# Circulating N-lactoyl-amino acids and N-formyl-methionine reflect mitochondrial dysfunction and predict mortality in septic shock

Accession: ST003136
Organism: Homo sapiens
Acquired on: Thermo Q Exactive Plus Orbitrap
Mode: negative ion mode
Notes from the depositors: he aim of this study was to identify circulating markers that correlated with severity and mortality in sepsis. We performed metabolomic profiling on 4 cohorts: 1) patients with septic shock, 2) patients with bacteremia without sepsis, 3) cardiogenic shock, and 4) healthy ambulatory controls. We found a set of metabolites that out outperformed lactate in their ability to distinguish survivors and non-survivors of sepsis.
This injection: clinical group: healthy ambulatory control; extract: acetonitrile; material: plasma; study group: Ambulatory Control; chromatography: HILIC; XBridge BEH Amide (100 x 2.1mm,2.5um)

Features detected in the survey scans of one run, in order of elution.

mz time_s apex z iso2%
260.976 586 1.7e5 - -
91.030 588 1.5e5 - -
298.932 588 8.4e4 - -
276.950 592 3.0e4 - -
126.031 596 3.6e4 - -
83.025 598 4.7e5 - -
91.030 602 1.6e5 - -
118.918 608 4.5e4 - -
83.025 617 4.8e5 - -
380.935 619 4.3e4 - -
344.959 619 3.2e4 - -
91.030 631 1.5e5 - -
191.012 631 3.4e4 - -
83.025 635 4.7e5 - -
91.030 646 1.4e5 - -
191.028 646 2.4e4 - -
247.990 649 5.4e4 - -
360.936 651 3.2e4 - -
91.030 659 1.3e5 - -
387.027 660 3.9e4 - -
345.016 662 5.1e4 - -
191.011 662 2.9e4 - -
282.958 663 1.5e5 - -
305.024 663 1.1e5 - -
410.988 663 2.7e4 - -
364.961 670 7.2e4 - -
91.030 671 1.3e5 - -
276.895 672 2.3e4 - -
256.951 676 4.6e4 - -
278.932 676 4.2e4 - -
191.011 676 4.0e4 - -
191.028 676 3.3e4 - -
122.025 678 8.3e4 - -
446.965 678 2.9e4 - -
194.947 686 6.6e4 - -
191.012 686 3.9e4 - -
314.906 687 2.3e4 - -
178.973 688 4.3e5 - -
191.108 691 2.6e4 - -
191.028 701 3.5e4 - -
246.950 703 3.7e4 - -
216.929 704 8.2e4 - -
174.947 705 2.6e5 - -
198.918 705 3.0e4 - -
172.966 707 2.4e4 - -
122.025 709 8.3e4 - -
191.011 715 3.9e4 - -
191.029 727 4.2e4 - -
172.950 731 2.3e4 - -
77.016 740 4.3e4 - -
191.012 741 4.2e4 - -
106.059 742 3.6e4 - -
172.950 742 2.4e4 - -
172.965 749 2.3e4 - -
191.011 752 4.1e4 - -
176.936 752 3.5e4 - -
111.009 753 4.2e5 - -
156.991 754 4.8e5 - -
191.013 765 3.7e4 - -
156.991 771 4.5e5 - -
172.952 775 2.5e4 - -
172.950 781 2.5e4 - -
116.973 787 3.2e4 - -
172.952 793 2.9e4 - -
194.915 793 2.6e4 - -
172.966 799 2.5e4 - -
267.917 801 2.6e4 - -
116.972 802 2.8e4 - -
255.881 806 6.9e4 - -
252.925 807 8.0e4 - -
116.972 807 3.1e4 - -
172.965 807 2.6e4 - -
216.854 809 6.5e4 - -
274.891 809 3.2e4 - -
191.029 809 2.7e4 - -
177.903 810 3.0e4 - -
350.861 818 1.5e5 - -
99.926 818 1.1e5 - -
195.914 819 3.6e4 - -
143.916 820 2.1e5 - -
273.891 820 1.7e5 - -
234.914 820 5.2e4 - -
351.870 820 3.9e4 - -
172.950 820 3.1e4 - -
191.012 820 3.0e4 - -
312.891 820 2.5e4 - -
135.030 822 4.7e4 - -
194.897 822 4.0e4 - -
134.895 822 3.6e4 - -
144.916 822 2.8e4 - -
333.858 822 2.5e4 - -
194.898 823 3.7e4 - -
176.895 827 2.9e4 - -
284.920 828 7.1e4 - -
196.910 828 6.9e4 - -
368.871 828 2.7e4 - -
156.991 830 4.8e5 - -
194.915 830 4.1e4 - -
116.972 830 3.0e4 - -
270.889 832 4.4e4 - -
192.912 834 2.8e5 - -
196.904 834 2.2e5 - -
118.927 834 1.0e5 - -
351.860 834 3.6e4 - -
428.838 834 3.3e4 - -
197.903 835 3.1e4 - -
273.884 838 1.8e5 - -
274.881 838 7.8e4 - -
116.973 838 3.3e4 - -
214.969 838 2.9e4 - -
234.976 842 6.3e4 - -
194.899 842 3.7e4 - -
172.952 842 3.5e4 - -
116.925 843 2.4e4 - -
176.844 844 2.5e4 - -
232.925 846 6.3e5 - -
232.979 846 5.6e5 - -
292.946 846 1.8e5 - -
199.007 846 1.0e5 - -
233.979 846 5.9e4 1 -
132.020 846 5.5e4 - -
90.010 847 1.3e5 - -
370.869 847 5.8e4 1 -
293.176 848 3.6e5 1 -
248.974 848 1.3e5 - -
467.141 848 4.9e4 1 -
156.998 848 4.7e4 - -
141.021 850 3.6e4 - -
293.946 851 2.9e4 - -
185.155 851 2.8e4 - -
172.965 852 3.4e4 - -
123.902 852 2.8e4 - -
246.958 852 2.6e4 - -
265.148 853 1.2e5 - -
122.025 853 1.1e5 - -
87.020 853 9.5e4 - -
199.171 853 6.7e4 - -
297.153 853 4.8e4 - -
364.889 853 3.8e4 - -
171.103 853 3.0e4 - -
213.186 853 2.8e4 - -
325.185 855 1.6e5 1 -
311.169 855 1.4e5 - -
227.202 855 9.9e4 - -
241.218 855 6.1e4 - -
299.259 855 3.6e4 - -
271.228 855 3.4e4 - -
159.067 855 3.4e4 - -
156.005 855 3.1e4 - -
297.244 855 2.9e4 - -
279.164 855 2.5e4 - -
118.041 856 1.3e5 - -
304.928 856 1.1e5 - -
220.971 856 1.1e5 - -
124.040 856 8.2e4 - -
120.057 856 7.4e4 - -
339.200 856 6.8e4 - -
116.026 856 6.3e4 - -
281.249 856 6.0e4 - -
269.249 856 4.4e4 - -
222.968 856 4.4e4 - -
108.021 856 3.0e4 - -
91.030 857 3.4e5 - -
92.026 857 1.3e5 - -
352.213 857 9.9e4 1 -
130.041 857 9.5e4 - -
134.047 857 8.5e4 - -
285.990 857 6.3e4 - -
144.057 857 6.0e4 - -
100.004 857 5.7e4 - -
132.057 857 5.2e4 - -
235.122 857 4.7e4 - -
157.052 857 4.3e4 - -
156.057 857 3.4e4 - -
172.063 857 3.3e4 - -
181.052 857 3.1e4 - -
221.155 857 2.7e4 - -
117.046 857 2.6e4 - -
351.013 857 2.5e4 - -
178.062 857 2.4e4 - -
142.041 859 6.4e4 - -
292.192 859 4.2e4 - -
329.031 861 6.6e4 - -
234.922 861 6.1e4 - -
228.005 861 4.7e4 - -
305.928 861 2.6e4 - -
227.005 863 4.7e5 - -
119.035 863 3.2e5 - -
233.925 863 1.0e5 - -
244.961 863 9.9e4 - -
167.984 863 9.0e4 - -
168.981 863 6.3e4 - -
278.001 863 4.0e4 - -
391.289 864 5.6e4 - -
130.061 864 3.4e4 - -
173.958 865 6.0e5 - -
135.030 865 4.8e4 - -
226.951 865 4.1e4 - -
105.047 865 3.6e4 - -
229.002 865 3.4e4 - -
